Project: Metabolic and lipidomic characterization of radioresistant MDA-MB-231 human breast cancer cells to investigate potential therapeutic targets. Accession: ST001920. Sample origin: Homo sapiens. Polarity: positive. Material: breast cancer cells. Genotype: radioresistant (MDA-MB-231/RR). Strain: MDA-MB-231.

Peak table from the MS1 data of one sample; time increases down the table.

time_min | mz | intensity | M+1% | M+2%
0.54 | 775.6 | 2.3e4 | - | -
0.54 | 1033.7 | 2.3e4 | 101 | -
0.54 | 784.0 | 2.3e4 | - | -
0.54 | 809.9 | 1.8e4 | - | -
0.54 | 784.5 | 3.2e4 | - | -
0.54 | 832.1 | 2.5e4 | - | -
0.54 | 684.1 | 2.3e4 | - | -
0.54 | 612.2 | 2.3e4 | - | -
0.54 | 834.9 | 2.1e4 | - | -
0.54 | 773.5 | 2.0e4 | - | -
0.54 | 759.1 | 3.5e4 | - | -
0.54 | 1036.5 | 2.8e4 | 88 | -
0.54 | 822.4 | 2.5e4 | - | -
0.54 | 642.1 | 2.1e4 | - | -
0.54 | 687.8 | 2.1e4 | - | -
0.54 | 593.7 | 2.1e4 | - | -
0.54 | 1086.1 | 1.8e4 | - | -
0.54 | 608.8 | 3.6e4 | - | -
0.54 | 783.6 | 2.9e4 | - | -
0.54 | 1035.3 | 2.4e4 | - | -
0.54 | 687.2 | 2.0e4 | - | -
0.54 | 824.4 | 1.9e4 | - | -
0.55 | 835.4 | 2.1e4 | - | -
0.55 | 790.8 | 2.0e4 | - | -
0.55 | 793.3 | 1.9e4 | - | -
0.55 | 827.2 | 1.9e4 | - | -
0.55 | 594.7 | 3.5e4 | - | -
0.55 | 733.5 | 3.2e4 | - | -
0.55 | 832.7 | 3.1e4 | - | -
0.55 | 985.4 | 3.0e4 | - | -
0.55 | 721.3 | 2.9e4 | - | -
0.55 | 608.3 | 2.5e4 | - | -
0.55 | 776.9 | 1.9e4 | 70 | -
0.55 | 585.1 | 2.8e4 | - | -
0.55 | 832.5 | 2.6e4 | - | -
0.55 | 794.5 | 2.4e4 | - | -
0.55 | 610.0 | 3.1e4 | 58 | -
0.55 | 609.7 | 2.9e4 | - | -
0.55 | 718.4 | 2.6e4 | - | -
0.55 | 782.5 | 2.6e4 | - | -
0.55 | 706.6 | 2.2e4 | - | -
0.55 | 812.4 | 1.9e4 | - | -
0.55 | 564.4 | 1.9e4 | - | -
0.55 | 792.1 | 1.8e4 | - | -
0.55 | 564.8 | 1.8e4 | - | -
0.55 | 804.7 | 3.6e4 | - | -
0.55 | 614.9 | 2.7e4 | - | -
0.55 | 614.8 | 2.1e4 | - | -
0.55 | 813.0 | 1.8e4 | - | -
0.56 | 532.2 | 3.6e4 | - | -
0.56 | 768.4 | 3.4e4 | 48 | -
0.56 | 896.0 | 2.8e4 | 51 | -
0.56 | 798.0 | 2.0e4 | - | -
0.56 | 623.0 | 1.9e4 | - | -
0.56 | 820.7 | 2.9e4 | 78 | -
0.56 | 748.5 | 2.6e4 | - | -
0.56 | 744.4 | 2.3e4 | - | -
0.56 | 730.4 | 2.1e4 | - | -
0.56 | 550.5 | 1.9e4 | - | -
0.56 | 791.5 | 2.9e4 | 74 | -
0.56 | 734.0 | 2.6e4 | - | -
0.56 | 1040.4 | 2.1e4 | - | -
0.56 | 624.3 | 1.8e4 | - | -
0.56 | 775.6 | 2.9e4 | - | -
0.56 | 816.3 | 2.6e4 | - | -
0.56 | 612.0 | 2.4e4 | - | -
0.56 | 795.6 | 2.3e4 | - | -
0.56 | 769.3 | 2.3e4 | - | -
0.56 | 772.8 | 2.3e4 | - | -
0.56 | 830.9 | 2.0e4 | - | -
0.56 | 1035.9 | 3.4e4 | - | -
0.56 | 815.0 | 3.2e4 | - | -
0.56 | 508.7 | 2.9e4 | - | -
0.56 | 575.9 | 2.5e4 | - | -
0.56 | 1042.0 | 2.0e4 | 89 | -
0.56 | 1041.9 | 1.9e4 | 95 | -
0.56 | 780.5 | 1.8e4 | - | -
0.57 | 792.4 | 2.4e4 | - | -
0.57 | 810.6 | 2.3e4 | - | -
0.57 | 591.6 | 2.2e4 | - | -
0.57 | 831.7 | 2.2e4 | - | -
0.57 | 776.1 | 2.0e4 | - | -
0.57 | 630.9 | 2.0e4 | - | -
0.57 | 580.8 | 2.0e4 | - | -
0.57 | 625.4 | 2.0e4 | - | -
0.57 | 693.0 | 1.9e4 | - | -
0.57 | 703.5 | 2.7e4 | - | -
0.57 | 628.8 | 2.0e4 | - | -
0.57 | 685.0 | 1.9e4 | - | -
0.57 | 612.4 | 1.8e4 | - | -
0.57 | 744.5 | 2.7e4 | - | -
0.57 | 836.9 | 2.6e4 | - | -
0.57 | 564.1 | 2.5e4 | - | -
0.57 | 1035.1 | 2.3e4 | - | -
0.57 | 592.1 | 2.2e4 | - | -
0.57 | 504.7 | 2.1e4 | - | -
0.57 | 828.3 | 2.0e4 | 69 | -
0.57 | 752.5 | 2.0e4 | - | -
0.57 | 776.8 | 2.0e4 | - | -
0.57 | 769.4 | 1.9e4 | - | -
0.57 | 813.3 | 1.9e4 | - | -
0.57 | 1080.1 | 1.8e4 | - | -
0.57 | 798.8 | 3.3e4 | - | -
0.57 | 578.2 | 2.9e4 | - | -
0.57 | 822.7 | 2.4e4 | - | -
0.57 | 985.5 | 2.4e4 | - | -
0.57 | 812.9 | 2.3e4 | - | -
0.57 | 705.4 | 2.3e4 | - | -
0.57 | 707.4 | 2.1e4 | - | -
0.57 | 752.3 | 2.1e4 | - | -
0.57 | 1156.5 | 2.0e4 | 73 | -
0.57 | 777.4 | 1.9e4 | - | -
0.57 | 684.3 | 1.8e4 | - | -
0.57 | 1036.3 | 3.3e4 | - | -
0.57 | 1014.5 | 2.7e4 | - | -
0.57 | 790.2 | 2.2e4 | - | -
0.57 | 631.0 | 2.1e4 | - | -
0.57 | 754.5 | 1.9e4 | - | -
0.57 | 1038.3 | 1.9e4 | - | -
0.57 | 1038.7 | 1.9e4 | - | -
0.57 | 763.2 | 1.8e4 | - | -
0.58 | 805.4 | 2.9e4 | - | -
0.58 | 721.4 | 2.9e4 | - | -
0.58 | 718.4 | 2.6e4 | - | -
0.58 | 577.2 | 2.3e4 | - | -
0.58 | 824.4 | 2.1e4 | - | -
0.58 | 688.0 | 1.8e4 | - | -
0.58 | 811.6 | 2.6e4 | - | -
0.58 | 805.6 | 2.0e4 | - | -
0.58 | 623.7 | 1.9e4 | - | -
0.58 | 1070.8 | 1.9e4 | - | -
0.58 | 1041.5 | 1.9e4 | - | -
0.58 | 799.5 | 3.0e4 | - | -
0.58 | 808.7 | 2.5e4 | - | -
0.58 | 923.5 | 1.9e4 | - | -
0.58 | 607.7 | 1.9e4 | - | -
0.58 | 1039.3 | 2.0e4 | - | -
0.58 | 827.8 | 1.8e4 | - | -
0.58 | 523.5 | 1.8e4 | - | -
0.59 | 537.1 | 2.3e4 | - | -
0.59 | 798.5 | 2.3e4 | - | -
0.59 | 579.4 | 2.2e4 | - | -
0.59 | 640.2 | 2.1e4 | 67 | -
0.59 | 640.9 | 2.0e4 | - | -
0.59 | 480.6 | 1.9e4 | - | -
0.59 | 768.8 | 2.5e4 | - | -
0.59 | 595.5 | 2.3e4 | - | -
0.59 | 668.1 | 2.0e4 | - | -
0.59 | 1169.4 | 2.0e4 | - | -
0.59 | 825.9 | 1.9e4 | - | -
0.59 | 795.3 | 1.8e4 | - | -
0.59 | 759.3 | 3.1e4 | - | -
0.59 | 1037.2 | 2.3e4 | - | -
0.59 | 775.4 | 2.3e4 | - | -
0.59 | 1039.9 | 2.0e4 | - | -
0.59 | 677.2 | 2.0e4 | - | -
0.59 | 590.7 | 1.9e4 | - | -
0.59 | 782.6 | 2.9e4 | - | -
0.59 | 768.4 | 2.9e4 | - | -
0.59 | 626.8 | 2.6e4 | - | -
0.59 | 957.9 | 2.0e4 | - | -
0.59 | 766.4 | 2.0e4 | - | -
0.60 | 531.9 | 2.6e4 | - | -
0.60 | 612.6 | 2.4e4 | - | -
0.60 | 986.4 | 2.4e4 | - | -
0.60 | 823.1 | 2.3e4 | - | -
0.60 | 824.1 | 2.2e4 | - | -
0.60 | 734.1 | 1.9e4 | - | -
0.60 | 1032.6 | 1.9e4 | - | -
0.60 | 585.2 | 3.3e4 | 42 | -
0.60 | 814.8 | 2.7e4 | - | -
0.60 | 504.5 | 2.4e4 | - | -
0.60 | 1043.5 | 2.1e4 | - | -
0.60 | 797.7 | 2.0e4 | - | -
0.60 | 812.5 | 2.3e4 | - | -
0.60 | 772.5 | 2.1e4 | - | -
0.60 | 642.5 | 1.9e4 | - | -
0.60 | 785.2 | 3.3e4 | - | -
0.60 | 896.1 | 2.6e4 | - | -
0.60 | 1168.4 | 2.5e4 | - | -
0.60 | 625.3 | 2.4e4 | - | -
0.60 | 707.6 | 1.8e4 | - | -
0.60 | 611.0 | 3.5e4 | - | -
0.60 | 816.8 | 3.4e4 | - | -
0.60 | 791.1 | 2.7e4 | - | -
0.60 | 721.0 | 2.2e4 | - | -
0.60 | 684.0 | 1.9e4 | - | -
0.60 | 677.1 | 1.8e4 | - | -
0.61 | 895.4 | 2.6e4 | - | -
0.61 | 811.6 | 2.4e4 | - | -
0.61 | 825.0 | 2.3e4 | 74 | -
0.61 | 1026.4 | 2.0e4 | - | -
0.61 | 837.5 | 1.8e4 | - | -
0.61 | 768.4 | 3.0e4 | - | -
0.61 | 759.0 | 3.0e4 | - | -
0.61 | 832.4 | 2.3e4 | - | -
0.61 | 521.9 | 2.2e4 | - | -
0.61 | 823.7 | 2.1e4 | - | -
0.61 | 823.9 | 2.1e4 | - | -
0.61 | 1042.9 | 1.9e4 | - | -
0.61 | 762.5 | 3.6e4 | - | -
0.61 | 638.6 | 2.5e4 | - | -
0.61 | 835.1 | 2.1e4 | - | -
0.61 | 798.1 | 2.1e4 | - | -
0.61 | 719.4 | 2.0e4 | - | -
0.61 | 598.8 | 1.9e4 | - | -
0.61 | 599.1 | 1.9e4 | - | -
0.61 | 797.0 | 2.2e4 | - | -
0.61 | 686.0 | 2.2e4 | - | -
0.61 | 985.8 | 2.1e4 | - | -
0.61 | 591.0 | 2.1e4 | - | -
0.61 | 607.2 | 2.8e4 | - | -
0.61 | 812.9 | 2.1e4 | - | -
0.61 | 796.0 | 1.9e4 | - | -
0.62 | 774.6 | 2.9e4 | - | -
0.62 | 776.1 | 2.9e4 | - | -
0.62 | 624.6 | 2.5e4 | - | -
0.62 | 580.9 | 2.1e4 | - | -
0.62 | 810.4 | 2.9e4 | - | -
0.62 | 812.1 | 2.0e4 | - | -
0.62 | 578.4 | 3.6e4 | - | -
0.62 | 594.3 | 3.0e4 | - | -
0.62 | 815.2 | 2.7e4 | - | -
0.62 | 575.9 | 2.5e4 | - | -
0.62 | 896.5 | 2.2e4 | - | -
0.62 | 774.0 | 1.9e4 | - | -
0.62 | 1034.3 | 2.8e4 | - | -
0.62 | 790.4 | 2.7e4 | - | -
0.62 | 613.2 | 2.2e4 | - | -
0.62 | 796.7 | 2.1e4 | - | -
0.62 | 722.4 | 1.8e4 | - | -
0.62 | 592.8 | 3.5e4 | - | -
0.62 | 985.4 | 3.3e4 | - | -
0.62 | 1042.7 | 2.1e4 | - | -
0.62 | 1015.0 | 2.1e4 | - | -
0.62 | 842.7 | 1.9e4 | - | -
0.63 | 578.7 | 3.3e4 | - | -
0.63 | 610.2 | 3.2e4 | - | -
0.63 | 796.5 | 2.4e4 | - | -
0.63 | 808.8 | 2.3e4 | - | -
0.63 | 809.6 | 2.3e4 | - | -
0.63 | 626.7 | 1.9e4 | - | -
0.63 | 820.0 | 3.6e4 | - | -
0.63 | 818.0 | 3.5e4 | - | -
0.63 | 817.4 | 3.3e4 | - | -
0.63 | 816.1 | 3.1e4 | - | -
0.63 | 576.5 | 2.7e4 | - | -
0.63 | 607.7 | 2.2e4 | - | -
0.63 | 537.2 | 2.2e4 | - | -
0.63 | 895.6 | 2.1e4 | - | -
0.63 | 835.5 | 1.9e4 | - | -
0.63 | 638.9 | 1.9e4 | - | -
0.63 | 735.4 | 1.8e4 | - | -
0.63 | 774.7 | 3.2e4 | - | -
0.63 | 504.6 | 2.1e4 | - | -
0.63 | 776.4 | 2.0e4 | 76 | -
0.63 | 1042.2 | 1.9e4 | - | -
0.63 | 718.5 | 3.4e4 | - | -
0.63 | 610.9 | 3.4e4 | - | -
0.63 | 795.5 | 2.1e4 | 74 | -
0.63 | 815.4 | 3.3e4 | - | -
0.63 | 784.4 | 3.0e4 | - | -
0.63 | 576.6 | 3.0e4 | - | -
0.63 | 734.5 | 2.8e4 | - | -
0.63 | 577.6 | 2.3e4 | - | -
0.63 | 533.3 | 2.0e4 | 52 | -
0.63 | 813.7 | 2.0e4 | - | -
0.63 | 625.5 | 2.0e4 | - | -
0.63 | 825.6 | 2.0e4 | - | -
0.64 | 733.7 | 3.6e4 | - | -
0.64 | 612.2 | 2.5e4 | - | -
0.64 | 835.1 | 2.5e4 | - | -
0.64 | 806.7 | 2.3e4 | - | -
0.64 | 775.6 | 2.3e4 | - | -
0.64 | 747.6 | 2.2e4 | - | -
0.64 | 730.6 | 1.9e4 | - | -
0.64 | 593.0 | 3.5e4 | - | -
0.64 | 783.6 | 2.7e4 | - | -
0.64 | 1037.9 | 2.1e4 | 78 | -
0.64 | 1055.9 | 2.0e4 | - | -
0.64 | 985.0 | 2.7e4 | - | -
0.64 | 685.2 | 2.2e4 | - | -
0.64 | 768.7 | 2.1e4 | - | -
0.64 | 792.2 | 2.0e4 | 57 | -
0.64 | 762.5 | 3.5e4 | - | -
0.64 | 832.0 | 2.2e4 | - | -
0.64 | 641.7 | 2.1e4 | - | -
0.64 | 809.2 | 1.8e4 | - | -
0.64 | 600.6 | 1.8e4 | - | -
0.64 | 808.6 | 3.1e4 | - | -
0.64 | 833.3 | 2.2e4 | - | -
0.64 | 1034.8 | 2.2e4 | - | -
0.64 | 834.7 | 2.1e4 | - | -
0.64 | 623.2 | 1.9e4 | - | -
0.65 | 703.4 | 2.6e4 | - | -
0.65 | 706.5 | 2.4e4 | - | -
0.65 | 627.1 | 2.1e4 | - | -
0.65 | 828.2 | 1.9e4 | - | -
0.65 | 805.5 | 2.5e4 | - | -
0.65 | 1054.9 | 2.0e4 | - | -
0.65 | 896.9 | 1.9e4 | - | -
0.65 | 639.6 | 1.8e4 | - | -
0.65 | 785.6 | 3.0e4 | - | -
0.65 | 833.0 | 2.7e4 | - | -
0.65 | 808.3 | 2.6e4 | - | -
0.65 | 777.1 | 2.6e4 | - | -
0.65 | 1034.5 | 1.9e4 | - | -
0.65 | 735.6 | 1.9e4 | - | -
0.65 | 769.4 | 1.9e4 | - | -
0.65 | 795.0 | 1.8e4 | - | -
0.65 | 782.7 | 3.1e4 | - | -
0.65 | 625.0 | 2.5e4 | - | -
0.65 | 821.1 | 2.4e4 | - | -
0.65 | 1015.3 | 2.2e4 | - | -
0.65 | 763.4 | 2.1e4 | - | -
0.65 | 944.5 | 1.9e4 | - | -
0.65 | 590.1 | 1.9e4 | - | -
0.65 | 986.6 | 1.9e4 | - | -
0.65 | 744.7 | 1.9e4 | 77 | -
0.65 | 816.7 | 3.4e4 | - | -
0.65 | 1036.4 | 2.6e4 | - | -
0.65 | 778.3 | 2.4e4 | - | -
0.65 | 1072.4 | 2.2e4 | - | -
0.65 | 764.1 | 2.0e4 | - | -
0.66 | 508.7 | 2.8e4 | - | -
0.66 | 825.0 | 2.7e4 | - | -
0.66 | 1168.3 | 2.5e4 | - | -
0.66 | 834.6 | 2.3e4 | - | -
0.66 | 612.4 | 2.2e4 | - | -
0.66 | 730.5 | 2.1e4 | - | -
0.66 | 820.2 | 3.6e4 | - | -
0.66 | 1014.3 | 3.5e4 | - | -
0.66 | 522.6 | 2.5e4 | - | -
0.66 | 792.5 | 2.3e4 | - | -
0.66 | 1058.5 | 2.3e4 | 54 | -
0.66 | 1088.4 | 2.2e4 | - | -
0.66 | 746.1 | 2.2e4 | - | -
0.66 | 809.6 | 2.0e4 | - | -
0.66 | 748.0 | 1.8e4 | - | -
0.66 | 784.9 | 3.4e4 | - | -
0.66 | 721.4 | 2.8e4 | 62 | -
0.66 | 834.6 | 2.5e4 | - | -
0.66 | 775.4 | 2.3e4 | - | -
0.66 | 772.6 | 2.3e4 | - | -
0.66 | 794.3 | 2.2e4 | - | -
0.66 | 810.3 | 2.0e4 | - | -
0.66 | 563.6 | 2.0e4 | - | -
0.66 | 579.6 | 1.9e4 | - | -
0.66 | 780.5 | 1.9e4 | - | -
0.66 | 733.4 | 3.1e4 | - | -
0.66 | 825.1 | 3.0e4 | - | -
0.66 | 578.0 | 2.8e4 | - | -
0.66 | 810.4 | 2.6e4 | - | -
0.66 | 814.4 | 2.5e4 | - | -
0.66 | 733.2 | 2.3e4 | - | -
0.66 | 624.0 | 2.0e4 | - | -
0.66 | 807.5 | 1.9e4 | - | -
0.66 | 768.4 | 3.6e4 | - | -
0.66 | 522.5 | 2.4e4 | - | -
0.66 | 625.9 | 2.1e4 | - | -
0.66 | 596.9 | 1.8e4 | - | -
0.66 | 687.3 | 1.8e4 | - | -
0.67 | 762.4 | 3.6e4 | - | -
0.67 | 812.2 | 2.3e4 | - | -
0.67 | 622.3 | 1.9e4 | - | -
0.67 | 1008.9 | 3.0e4 | - | -
0.67 | 811.5 | 2.2e4 | - | -
0.67 | 685.0 | 2.0e4 | - | -
0.67 | 582.7 | 2.0e4 | - | -
0.67 | 642.3 | 1.9e4 | - | -
0.67 | 851.5 | 1.9e4 | - | -
0.67 | 1036.5 | 3.2e4 | - | -
0.67 | 609.0 | 3.2e4 | - | -
0.67 | 1035.9 | 3.1e4 | - | -
0.67 | 748.2 | 2.3e4 | - | -
0.67 | 762.9 | 2.2e4 | 73 | -
0.67 | 607.5 | 2.2e4 | - | -
0.67 | 1025.9 | 1.9e4 | - | -
0.67 | 579.3 | 2.4e4 | 61 | -
0.67 | 798.1 | 2.1e4 | - | -
0.67 | 1087.2 | 1.9e4 | - | -
0.68 | 720.7 | 3.1e4 | - | -
0.68 | 1036.2 | 2.8e4 | - | -
0.68 | 796.6 | 2.1e4 | - | -
0.68 | 835.7 | 2.0e4 | - | -
0.68 | 1056.0 | 1.9e4 | - | -
0.68 | 1040.6 | 1.9e4 | - | -
0.68 | 685.3 | 1.8e4 | - | -
0.68 | 1036.9 | 2.6e4 | - | -
0.68 | 606.7 | 2.4e4 | - | -
0.68 | 752.4 | 2.1e4 | - | -
0.68 | 584.7 | 1.9e4 | - | -
0.68 | 762.0 | 3.4e4 | - | -
0.68 | 563.0 | 3.2e4 | - | -
0.68 | 610.3 | 2.9e4 | - | -
0.68 | 684.0 | 2.6e4 | - | -
0.68 | 998.4 | 1.8e4 | - | -
0.68 | 758.1 | 2.7e4 | - | -
0.68 | 703.4 | 2.4e4 | - | -
0.68 | 770.4 | 2.3e4 | - | -
